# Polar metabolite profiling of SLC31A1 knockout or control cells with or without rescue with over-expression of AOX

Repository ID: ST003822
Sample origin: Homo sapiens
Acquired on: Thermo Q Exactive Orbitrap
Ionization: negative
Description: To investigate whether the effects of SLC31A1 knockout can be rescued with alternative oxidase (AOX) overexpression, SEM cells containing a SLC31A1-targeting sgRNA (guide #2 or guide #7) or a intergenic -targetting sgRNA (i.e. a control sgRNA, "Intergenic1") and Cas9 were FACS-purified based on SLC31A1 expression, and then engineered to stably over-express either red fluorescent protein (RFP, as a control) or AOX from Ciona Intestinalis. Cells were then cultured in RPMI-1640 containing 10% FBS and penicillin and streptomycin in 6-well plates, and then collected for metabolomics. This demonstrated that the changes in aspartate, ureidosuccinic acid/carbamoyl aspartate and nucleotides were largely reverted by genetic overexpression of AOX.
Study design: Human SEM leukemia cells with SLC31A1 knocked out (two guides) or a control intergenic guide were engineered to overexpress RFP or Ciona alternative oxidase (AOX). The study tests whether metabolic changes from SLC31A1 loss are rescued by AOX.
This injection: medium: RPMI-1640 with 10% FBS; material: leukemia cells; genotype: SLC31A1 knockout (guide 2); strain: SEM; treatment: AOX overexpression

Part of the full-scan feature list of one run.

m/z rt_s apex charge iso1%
396.961 443 3.0e6 1 16
147.030 443 2.3e6 - -
138.986 443 1.8e6 - -
323.063 450 3.6e6 - -
257.982 453 8.9e6 1 12
103.004 456 8.7e6 - -
433.081 456 1.7e6 1 18
130.015 458 1.1e7 1 4
94.981 458 4.2e6 - -
131.035 459 3.4e6 - -
277.038 459 2.8e6 - -
363.038 459 2.7e6 1 14
135.030 461 8.4e6 - -
173.009 461 7.5e6 - -
88.004 461 2.9e6 - -
367.070 468 2.4e6 1 12
335.043 468 4.6e7 1 12
334.047 468 1.2e7 - -
369.014 468 2.0e6 1 13
355.053 468 2.0e6 - -
349.040 468 1.9e6 - -
195.051 470 1.2e7 - -
163.025 471 2.9e8 1 6
103.004 471 7.3e7 1 3
327.058 471 1.2e7 1 11
337.059 471 7.9e6 1 10
306.052 471 6.2e6 - -
336.062 471 1.8e6 - -
307.048 473 2.6e7 1 10
329.073 473 1.8e6 - -
165.041 474 9.2e7 1 5
309.064 474 8.0e6 - -
226.997 474 2.5e6 - -
308.067 474 2.0e6 - -
177.041 474 1.7e6 - -
135.071 474 1.7e6 - -
279.053 476 3.9e7 1 9
278.057 476 9.2e6 - -
75.009 476 6.1e6 - -
89.024 476 3.9e6 - -
